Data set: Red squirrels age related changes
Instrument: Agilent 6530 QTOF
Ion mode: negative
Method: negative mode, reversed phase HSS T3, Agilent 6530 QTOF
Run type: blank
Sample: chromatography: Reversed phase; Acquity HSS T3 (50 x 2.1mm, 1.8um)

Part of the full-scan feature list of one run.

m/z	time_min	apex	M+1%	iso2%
101.934	22.56	3.4e3	-	-
826.561	22.56	3.3e3	-	-
407.169	22.56	2.6e3	-	-
660.360	22.56	2.3e3	56	-
669.406	22.56	2.3e3	-	-
915.594	22.56	2.2e3	68	-
707.398	22.56	2.2e3	55	-
529.355	22.56	2.0e3	-	-
647.349	22.56	1.8e3	46	57
453.351	22.56	1.8e3	-	-
457.293	22.56	1.7e3	-	-
399.126	22.56	1.6e3	-	-
939.608	22.56	1.6e3	-	-
654.360	22.56	1.5e3	-	-
696.373	22.56	1.5e3	-	-
375.150	22.56	1.4e3	-	-
326.196	22.56	1.3e3	-	-
858.531	22.56	1.3e3	79	-
850.562	22.56	1.3e3	-	-
894.554	22.56	1.3e3	-	-
623.506	22.56	7.4e3	50	-
459.308	22.56	4.0e3	-	-
645.413	22.56	3.6e3	-	-
657.367	22.56	3.3e3	47	54
504.313	22.56	2.6e3	-	-
692.411	22.56	2.3e3	-	-
392.167	22.56	1.8e3	-	-
431.179	22.56	1.7e3	-	-
481.181	22.56	1.6e3	-	-
532.355	22.56	1.5e3	-	-
373.273	22.56	1.3e3	-	-
539.381	22.57	3.8e3	-	-
411.311	22.57	3.6e3	29	-
425.148	22.57	3.0e3	-	-
415.121	22.57	2.1e3	-	-
128.950	22.57	2.0e3	-	-
355.287	22.57	2.0e3	-	-
464.160	22.57	1.8e3	-	-
417.124	22.57	1.5e3	-	-
327.257	22.58	5.3e3	-	-
551.373	22.58	3.3e3	-	-
406.146	22.58	3.0e3	-	-
265.217	22.58	2.7e3	-	-
591.456	22.58	2.0e3	-	-
407.286	22.58	1.8e3	-	-
690.405	22.58	1.3e3	-	-
550.352	22.59	8.3e3	-	-
800.580	22.59	5.5e3	-	-
297.243	22.60	6.2e3	22	-
508.356	22.60	3.2e3	-	-
985.667	22.60	2.7e3	-	-
986.692	22.60	2.5e3	-	-
269.212	22.60	1.4e3	-	-
834.532	22.61	4.8e3	58	30
654.311	22.61	4.0e3	-	-
580.362	22.61	3.0e3	-	-
614.365	22.61	2.9e3	-	-
438.332	22.61	2.9e3	-	-
912.563	22.61	1.9e3	65	-
627.333	22.61	1.5e3	-	-
451.343	22.61	7.6e3	31	-
426.171	22.61	5.4e3	42	-
844.572	22.61	5.3e3	-	-
842.603	22.61	3.0e3	78	-
473.320	22.61	2.5e3	-	-
530.301	22.61	2.1e3	-	-
557.383	22.61	1.9e3	-	-
360.265	22.61	1.9e3	-	-
117.929	22.61	1.5e3	-	-
503.347	22.61	1.4e3	-	-
846.570	22.61	1.2e3	-	-
389.193	22.62	6.8e3	-	-
597.408	22.62	6.3e3	41	-
289.195	22.62	5.8e3	-	-
507.437	22.62	5.6e3	36	-
817.585	22.62	5.6e3	-	-
609.369	22.62	5.2e3	-	-
134.893	22.62	4.5e3	-	-
648.369	22.62	3.3e3	-	-
440.152	22.62	2.7e3	-	-
805.623	22.62	2.7e3	-	-
291.191	22.62	2.0e3	-	-
606.359	22.62	2.0e3	-	-
494.387	22.62	2.0e3	-	-
451.166	22.62	1.6e3	44	-
601.347	22.62	1.6e3	-	-
867.598	22.62	1.6e3	-	-
407.154	22.62	1.4e3	-	-
760.586	22.63	5.5e3	54	-
379.156	22.63	4.2e3	35	30
599.338	22.63	2.7e3	-	-
611.367	22.63	2.7e3	52	-
668.414	22.63	2.3e3	61	28
682.424	22.63	1.9e3	61	-
368.167	22.63	1.8e3	-	-
398.142	22.63	1.6e3	-	-
450.309	22.63	1.6e3	-	-
475.334	22.63	1.5e3	-	-
433.288	22.63	1.3e3	-	-
411.297	22.64	3.9e3	28	-
383.171	22.64	3.3e3	-	-
513.366	22.64	3.0e3	-	-
457.179	22.64	2.1e3	-	-
828.572	22.64	1.9e3	-	-
393.122	22.64	1.7e3	-	-
384.256	22.64	1.3e3	-	-
215.033	22.64	1.3e3	-	-
620.359	22.65	5.2e3	-	-
383.257	22.65	4.5e3	-	-
382.146	22.65	3.9e3	-	-
401.149	22.65	3.3e3	29	56
520.402	22.65	2.5e3	-	-
541.364	22.65	2.0e3	-	-
540.428	22.65	2.0e3	-	-
391.123	22.65	1.8e3	-	-
381.094	22.65	1.5e3	-	-
579.387	22.65	1.3e3	-	-
469.361	22.66	5.0e3	-	-
622.388	22.66	2.6e3	-	-
375.276	22.66	2.5e3	-	-
495.386	22.66	1.7e3	-	-
409.296	22.66	1.4e3	-	-
353.272	22.66	1.9e3	-	-
521.394	22.66	1.7e3	-	-
704.338	22.67	5.3e3	-	-
626.323	22.67	5.2e3	-	-
834.534	22.67	5.1e3	-	-
285.243	22.67	2.3e3	-	-
628.324	22.67	2.1e3	-	-
954.681	22.67	1.7e3	69	-
594.367	22.67	1.6e3	-	-
845.559	22.67	1.5e3	53	-
836.534	22.67	1.3e3	-	-
640.297	22.68	3.5e3	-	-
450.303	22.68	3.2e3	-	-
508.344	22.69	8.3e3	-	-
654.310	22.69	5.4e3	52	19
566.311	22.69	1.3e3	-	-
509.371	22.70	4.1e3	-	-
309.205	22.70	3.1e3	-	-
764.571	22.70	2.8e3	-	-
255.232	22.70	1.9e3	-	-
414.171	22.70	1.7e3	-	-
385.332	22.71	4.0e3	26	-
548.298	22.71	3.3e3	-	-
287.223	22.71	1.5e3	-	-
415.321	22.71	5.9e3	-	-
938.684	22.71	4.6e3	-	-
758.424	22.72	4.7e3	70	-
500.189	22.72	3.3e3	-	-
988.708	22.72	1.9e3	63	-
853.592	22.72	1.5e3	-	-
413.320	22.72	1.4e3	-	-
942.675	22.72	1.4e3	-	-
299.259	22.73	8.0e3	21	-
427.160	22.73	7.6e3	39	-
734.423	22.73	6.4e3	71	-
476.187	22.73	4.2e3	-	-
894.585	22.73	3.9e3	-	-
710.421	22.74	7.4e3	72	31
385.193	22.74	6.3e3	-	-
943.639	22.74	4.7e3	94	93
650.522	22.74	4.4e3	-	-
697.445	22.74	4.1e3	-	-
968.649	22.74	3.9e3	93	57
967.645	22.74	3.8e3	-	-
439.209	22.74	3.1e3	-	-
490.161	22.74	2.3e3	-	-
966.672	22.74	2.0e3	103	-
448.142	22.74	1.8e3	-	-
742.533	22.74	1.4e3	-	-
453.358	22.75	7.9e3	29	-
395.313	22.75	7.5e3	31	-
533.384	22.75	7.3e3	40	-
461.327	22.75	6.7e3	41	-
673.446	22.75	6.1e3	-	-
919.632	22.75	5.9e3	-	-
401.291	22.75	4.9e3	24	-
870.582	22.75	3.7e3	67	-
155.865	22.75	2.5e3	-	-
685.405	22.75	2.4e3	-	-
425.151	22.75	2.3e3	-	-
931.670	22.75	2.2e3	-	-
438.343	22.75	2.0e3	-	-
452.342	22.75	1.9e3	-	-
682.393	22.75	1.9e3	-	-
664.405	22.75	1.7e3	-	-
507.368	22.76	8.7e3	38	-
436.124	22.76	8.0e3	-	-
191.860	22.76	6.7e3	-	-
487.339	22.76	6.3e3	-	-
920.648	22.76	6.1e3	79	-
495.395	22.76	5.7e3	34	-
438.123	22.76	5.5e3	-	-
466.166	22.76	5.4e3	39	-
407.316	22.76	5.1e3	30	-
700.398	22.76	4.7e3	68	27
828.605	22.76	4.6e3	-	-
444.070	22.76	4.5e3	-	-
551.400	22.76	4.5e3	36	-
215.033	22.76	4.5e3	-	-
405.300	22.76	4.3e3	33	-
477.352	22.76	4.0e3	-	-
396.141	22.76	3.9e3	-	-
459.294	22.76	3.8e3	-	-
475.343	22.76	3.6e3	44	-
435.318	22.76	3.5e3	-	-
117.929	22.76	3.3e3	-	-
505.355	22.76	3.3e3	-	-
907.674	22.76	3.1e3	67	-
555.412	22.76	3.0e3	-	-
542.291	22.76	2.9e3	-	-
541.388	22.76	2.7e3	-	-
594.469	22.76	2.4e3	-	-
179.056	22.76	2.2e3	-	-
110.976	22.76	2.1e3	-	-
501.331	22.76	2.1e3	-	-
197.809	22.76	2.0e3	-	-
449.326	22.76	1.9e3	-	-
195.811	22.76	1.7e3	-	-
717.518	22.76	1.7e3	-	-
603.420	22.76	1.6e3	-	-
623.450	22.76	1.6e3	-	-
529.353	22.76	1.6e3	-	-
436.314	22.76	1.4e3	-	-
976.675	22.76	1.4e3	-	-
857.542	22.76	1.3e3	-	-
542.381	22.76	1.3e3	-	-
965.631	22.76	1.3e3	-	-
990.690	22.76	1.3e3	-	-
895.633	22.77	8.3e3	66	65
594.379	22.77	7.6e3	-	-
479.345	22.77	7.1e3	-	-
417.302	22.77	6.5e3	34	-
883.677	22.77	6.2e3	59	-
193.857	22.77	6.2e3	-	-
442.152	22.77	5.1e3	33	45
424.151	22.77	4.4e3	-	-
661.400	22.77	4.4e3	57	-
153.869	22.77	4.1e3	-	-
659.396	22.77	3.4e3	40	-
506.335	22.77	3.1e3	-	-
565.443	22.77	3.1e3	-	-
128.950	22.77	3.0e3	-	-
951.662	22.77	2.9e3	67	-
717.429	22.77	2.8e3	-	-
523.386	22.77	2.8e3	-	-
455.328	22.77	2.7e3	-	-
878.656	22.77	2.5e3	-	-
750.393	22.77	2.2e3	-	-
494.108	22.77	2.2e3	-	-
864.565	22.77	2.0e3	-	-
492.114	22.77	2.0e3	-	-
564.429	22.77	1.7e3	-	-
738.381	22.77	1.7e3	-	-
380.266	22.77	1.7e3	-	-
102.935	22.77	1.6e3	-	-
499.325	22.77	1.6e3	-	-
503.348	22.77	1.6e3	-	-
963.627	22.77	1.5e3	-	-
217.031	22.77	1.4e3	-	-
567.408	22.77	1.4e3	-	-
934.637	22.77	1.4e3	-	-
975.667	22.77	1.3e3	-	-
658.391	22.77	4.8e3	-	-
456.138	22.77	3.8e3	42	47
718.434	22.77	2.5e3	-	-
522.410	22.77	2.4e3	-	-
408.163	22.77	2.2e3	-	-
641.412	22.77	2.2e3	-	-
407.106	22.77	2.2e3	-	-
414.130	22.77	2.2e3	-	-
676.399	22.77	2.1e3	-	-
433.173	22.77	1.9e3	-	-
293.180	22.77	1.9e3	-	-
488.159	22.77	1.9e3	-	-
732.427	22.77	1.8e3	-	-
752.395	22.77	1.7e3	-	-
698.622	22.77	1.7e3	-	-
502.175	22.77	1.6e3	-	-
584.351	22.77	1.4e3	-	-
485.328	22.78	5.4e3	36	-
694.430	22.78	4.2e3	62	32
409.187	22.78	3.8e3	-	-
405.177	22.78	3.6e3	-	-
708.441	22.78	2.3e3	-	-
709.432	22.78	1.7e3	-	-
407.172	22.78	1.6e3	-	-
585.401	22.78	1.4e3	-	-
399.326	22.79	5.3e3	-	-
409.104	22.79	1.5e3	-	-
467.366	22.80	8.0e3	-	-
569.452	22.80	2.6e3	-	-
386.135	22.80	1.4e3	-	-
675.421	22.80	1.4e3	-	-
674.421	22.81	1.8e3	-	-
599.502	22.81	1.4e3	-	-
445.210	22.82	1.3e3	-	-
552.370	22.82	5.6e3	-	-
477.183	22.82	1.6e3	-	-
429.172	22.83	3.1e3	40	-
448.151	22.83	2.6e3	-	-
661.518	22.83	2.3e3	-	-
548.279	22.83	1.7e3	-	-
582.382	22.84	3.7e3	-	-
174.955	22.84	1.8e3	-	-
637.345	22.85	8.1e3	-	-
632.339	22.85	3.2e3	-	-
508.273	22.85	2.4e3	-	-
514.415	22.85	2.1e3	-	-
635.357	22.85	1.4e3	-	-
413.328	22.85	1.3e3	-	-
450.168	22.86	3.9e3	37	-
545.262	22.86	3.6e3	45	-
564.244	22.86	2.5e3	-	-
617.350	22.86	1.7e3	-	-
134.894	22.87	8.2e3	-	-
528.259	22.87	4.8e3	-	-
535.303	22.87	3.5e3	-	-
620.346	22.87	3.4e3	-	-
621.354	22.87	2.5e3	-	-
529.274	22.87	2.4e3	-	-
405.310	22.87	1.9e3	-	-
658.329	22.87	1.8e3	-	-
935.653	22.87	1.4e3	-	-
453.179	22.87	1.3e3	-	-
391.209	22.87	8.2e3	20	-
497.388	22.87	7.0e3	31	36
475.353	22.87	5.9e3	32	-
101.935	22.87	5.4e3	-	-
553.409	22.87	4.7e3	-	-
370.243	22.87	4.0e3	-	-
622.357	22.87	3.7e3	-	-
385.187	22.87	3.2e3	37	-
501.340	22.87	3.0e3	32	-
628.376	22.87	2.6e3	-	-
572.285	22.87	2.4e3	-	-
457.316	22.87	2.3e3	-	-
405.170	22.87	2.0e3	-	-
371.235	22.87	1.9e3	-	-
579.418	22.87	1.6e3	-	-
574.289	22.87	1.5e3	-	-
478.355	22.87	1.4e3	-	-
412.125	22.88	7.7e3	-	-
563.429	22.88	7.2e3	40	-
479.373	22.88	6.9e3	40	-
373.237	22.88	6.7e3	-	-
418.157	22.88	6.7e3	33	41
583.465	22.88	6.3e3	40	-
554.390	22.88	6.1e3	48	-
191.860	22.88	5.9e3	-	-
193.857	22.88	5.5e3	-	-
437.330	22.88	5.0e3	32	-
409.331	22.88	4.9e3	33	-
414.124	22.88	4.9e3	-	-
215.032	22.88	4.7e3	-	-
823.629	22.88	4.3e3	57	-
652.403	22.88	4.3e3	59	-
442.168	22.88	4.3e3	45	-
400.158	22.88	4.2e3	-	-
397.331	22.88	3.9e3	-	-
477.361	22.88	3.7e3	-	-
811.673	22.88	3.7e3	60	-
372.140	22.88	3.5e3	-	-
531.370	22.88	3.4e3	46	-
384.162	22.88	3.3e3	-	-
424.148	22.88	3.2e3	-	-
118.925	22.88	3.1e3	-	-
420.070	22.88	2.9e3	-	-
805.654	22.88	2.9e3	-	-
663.414	22.88	2.7e3	-	-
848.650	22.88	2.7e3	-	-
873.635	22.88	2.7e3	-	-
455.318	22.88	2.6e3	-	-
564.430	22.88	2.6e3	-	-
652.535	22.88	2.5e3	-	-
644.406	22.88	2.5e3	-	-
645.427	22.88	2.4e3	-	-
629.409	22.88	2.3e3	-	-
383.102	22.88	2.2e3	-	-
864.574	22.88	2.2e3	-	-
581.440	22.88	2.2e3	-	-
195.852	22.88	2.1e3	-	-
684.443	22.88	2.1e3	-	-
353.178	22.88	2.0e3	-	-
530.282	22.88	1.9e3	-	-
714.504	22.88	1.9e3	-	-
451.342	22.88	1.8e3	-	-
879.650	22.88	1.7e3	-	-
371.154	22.88	1.7e3	-	-
712.398	22.88	1.7e3	-	-
542.282	22.88	1.6e3	-	-
162.838	22.88	1.6e3	-	-
727.403	22.88	1.5e3	-	-
478.202	22.88	1.5e3	-	-
740.518	22.88	1.5e3	-	-
722.438	22.88	1.4e3	-	-
829.557	22.88	1.4e3	-	-
321.219	22.88	1.4e3	-	-
807.509	22.88	1.4e3	-	-
